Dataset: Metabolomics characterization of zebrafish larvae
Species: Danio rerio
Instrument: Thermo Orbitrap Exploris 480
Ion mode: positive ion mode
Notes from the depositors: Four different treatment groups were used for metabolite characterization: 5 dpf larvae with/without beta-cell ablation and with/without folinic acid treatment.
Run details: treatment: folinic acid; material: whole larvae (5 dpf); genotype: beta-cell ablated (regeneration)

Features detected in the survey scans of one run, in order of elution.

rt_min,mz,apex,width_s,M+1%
9.50,524.953,1.9e5,8,-
9.50,313.025,1.7e5,10,-
9.50,486.977,1.5e5,8,-
9.50,442.949,1.5e5,6,-
9.50,606.957,1.4e5,8,-
9.50,784.978,1.3e5,5,-
9.50,829.004,1.3e5,5,-
9.50,526.988,1.2e5,4,-
9.50,622.928,1.2e5,8,-
9.50,496.959,1.1e5,5,-
9.50,458.924,1.1e5,10,-
9.50,567.990,1.0e5,3,-
9.50,688.959,1.0e5,5,-
9.50,426.988,9.3e4,11,-
9.50,568.977,9.0e4,8,-
9.50,560.983,8.6e4,5,-
9.50,696.947,8.4e4,7,-
9.50,650.980,8.1e4,5,-
9.50,555.946,7.6e4,4,37
9.50,704.933,7.4e4,9,-
9.50,309.937,7.3e4,10,-
9.50,874.969,7.2e4,5,-
9.52,328.936,1.1e5,9,-
9.52,516.988,8.3e4,8,-
9.53,404.973,1.1e5,9,-
9.54,179.064,7.5e4,200,-
9.56,142.948,2.4e5,12,-
9.56,146.019,7.7e4,6,-
9.57,266.923,1.7e5,15,-
9.57,199.105,1.2e5,6,-
9.57,180.978,1.2e5,17,-
9.57,246.996,8.4e4,16,-
9.57,348.926,8.0e4,13,-
9.58,215.079,2.9e5,19,-
9.60,114.066,6.1e5,88,-
9.71,151.109,2.4e5,18,-
9.71,94.930,1.5e5,17,-
9.73,176.875,1.2e5,14,-
9.85,74.060,1.9e5,59,-
9.98,101.071,1.8e5,27,-
10.00,265.112,1.9e5,18,14
10.09,101.071,1.8e5,15,-
10.15,119.082,8.0e4,59,-
10.17,95.115,9.8e4,11,-
10.27,170.146,1.6e5,9,-
10.28,85.076,7.0e5,58,-
10.28,87.092,3.1e5,59,-
10.29,101.071,1.9e5,17,-
10.33,357.250,6.4e5,12,20
10.33,179.128,3.0e5,12,18
10.34,128.118,8.5e4,60,-
10.40,102.055,8.6e4,54,-
10.41,103.087,2.2e5,57,-
10.58,220.647,1.0e5,6,26
10.59,84.081,3.4e5,3,-
10.59,227.655,1.6e5,7,24
10.59,111.055,1.1e5,96,-
10.60,157.080,7.1e4,13,-
10.61,279.686,1.2e5,9,35
10.62,137.103,5.1e5,10,-
10.62,154.124,5.1e5,9,-
10.62,161.128,3.5e5,9,7
10.62,399.145,3.2e5,8,17
10.62,204.134,2.3e5,59,-
10.62,74.096,2.2e5,9,-
10.62,191.077,1.6e5,11,12
10.62,169.095,1.3e5,9,-
10.62,229.103,9.5e4,10,-
10.62,154.130,8.0e4,11,-
10.62,129.102,7.6e4,11,-
10.62,185.069,7.4e4,6,-
10.63,84.081,4.2e5,4,7
10.63,116.071,2.8e5,15,6
10.63,104.107,1.5e5,108,-
10.63,108.105,1.3e5,11,-
10.63,115.087,1.0e5,12,-
10.65,89.107,6.8e5,12,-
10.65,102.091,3.6e5,14,6
10.65,90.095,2.0e5,11,-
10.65,99.092,1.6e5,13,-
10.65,76.088,8.2e4,74,-
10.65,153.120,7.9e4,9,-
10.68,82.053,1.1e5,9,-
10.68,175.144,1.1e5,11,-
10.68,186.058,7.6e4,50,-
10.68,190.144,7.5e4,52,-
10.69,200.185,8.8e4,11,-
10.70,94.111,8.9e4,104,-
10.72,272.018,6.4e5,29,11
10.72,82.053,1.1e5,8,-
10.73,72.081,7.3e5,27,-
10.74,325.161,1.2e5,9,-
10.76,199.200,1.7e5,45,-
10.77,130.098,5.6e5,14,6
10.77,140.002,5.4e5,51,-
10.77,184.124,2.3e5,8,-
10.77,197.101,1.9e5,12,-
10.77,176.116,1.6e5,10,-
10.77,127.098,1.5e5,13,-
10.77,508.003,1.2e5,51,-
